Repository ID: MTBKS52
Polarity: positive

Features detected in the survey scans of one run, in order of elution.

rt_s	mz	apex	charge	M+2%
1048	542.557	3.4e1	-	-
1048	711.633	2.3e1	-	-
1048	673.886	2.2e1	-	-
1048	583.480	1.7e1	-	-
1048	489.404	1.5e1	-	-
1049	548.507	5.0e1	-	-
1049	686.657	4.5e1	-	-
1049	615.543	3.9e1	-	-
1049	722.712	3.9e1	-	-
1049	597.615	3.5e1	-	-
1049	498.499	3.2e1	-	-
1049	597.508	2.8e1	-	-
1049	124.084	1.8e1	-	-
1049	362.928	4.4e1	-	-
1049	625.638	4.3e1	-	-
1049	689.655	3.8e1	-	-
1049	520.482	3.6e1	-	-
1049	539.539	3.4e1	-	-
1049	573.510	3.3e1	-	-
1049	728.702	3.1e1	-	-
1049	518.463	3.1e1	-	-
1049	549.520	2.7e1	-	-
1049	634.879	2.5e1	-	-
1049	838.831	1.9e1	-	-
1049	748.747	1.7e1	-	-
1050	635.630	5.5e1	-	-
1050	273.167	5.4e1	-	-
1050	553.539	4.1e1	-	-
1050	714.674	4.0e1	1	-
1050	182.191	3.8e1	-	-
1050	338.341	3.7e1	-	-
1050	682.624	3.6e1	-	-
1050	656.598	4.2e1	-	-
1050	561.515	4.1e1	-	-
1050	665.671	3.9e1	-	-
1050	508.482	3.4e1	-	-
1050	559.491	3.0e1	-	-
1050	443.319	2.8e1	-	-
1050	713.674	2.7e1	-	-
1050	585.506	2.5e1	-	-
1050	809.849	1.6e1	-	-
1050	557.578	1.4e1	-	-
1051	730.687	4.3e1	-	-
1051	304.974	3.7e1	-	-
1051	492.455	2.1e1	-	-
1051	595.591	5.6e1	-	-
1051	577.539	5.3e1	-	-
1051	526.530	5.2e1	-	-
1051	544.479	2.8e1	-	-
1051	217.103	2.2e1	-	-
1052	614.555	5.3e1	-	-
1052	710.670	3.8e1	-	-
1052	583.600	3.7e1	-	-
1052	613.544	3.2e1	-	-
1052	528.552	2.7e1	-	-
1052	501.852	1.1e1	-	-
1052	633.608	5.6e1	-	-
1052	666.678	5.5e1	-	-
1052	129.988	5.1e1	-	-
1052	718.700	4.9e1	-	-
1052	510.497	4.4e1	-	-
1052	600.549	4.4e1	-	-
1052	498.896	3.9e1	-	-
1052	584.609	3.7e1	-	-
1052	535.487	3.7e1	-	-
1052	521.473	3.6e1	-	-
1052	482.462	2.6e1	-	-
1052	740.703	2.5e1	-	-
1052	527.541	2.3e1	-	-
1052	569.467	2.0e1	-	-
1052	500.516	1.4e1	-	-
1053	581.575	5.7e1	-	-
1053	567.556	5.0e1	-	-
1053	663.656	4.8e1	-	-
1053	547.491	3.5e1	-	-
1053	535.495	2.9e1	-	-
1053	508.934	2.1e1	-	-
1053	441.293	5.6e1	-	-
1053	716.684	5.5e1	-	-
1053	642.586	5.0e1	-	-
1053	534.497	4.7e1	-	-
1053	670.611	4.5e1	-	-
1053	700.656	4.1e1	-	-
1053	698.655	3.8e1	-	-
1053	215.124	3.7e1	-	-
1053	182.187	3.2e1	-	-
1053	537.903	2.2e1	-	-
1053	442.307	1.6e1	-	-
1053	147.932	1.4e1	-	-
1053	1016.693	1.2e1	-	-
1054	512.518	4.4e1	-	-
1054	701.684	2.6e1	-	-
1054	482.474	2.5e1	-	-
1054	506.458	2.1e1	-	-
1054	722.429	1.6e1	-	-
1054	490.443	1.4e1	-	-
1054	664.668	5.7e1	-	-
1054	524.513	5.0e1	-	-
1054	591.555	4.8e1	-	-
1054	597.609	4.2e1	-	-
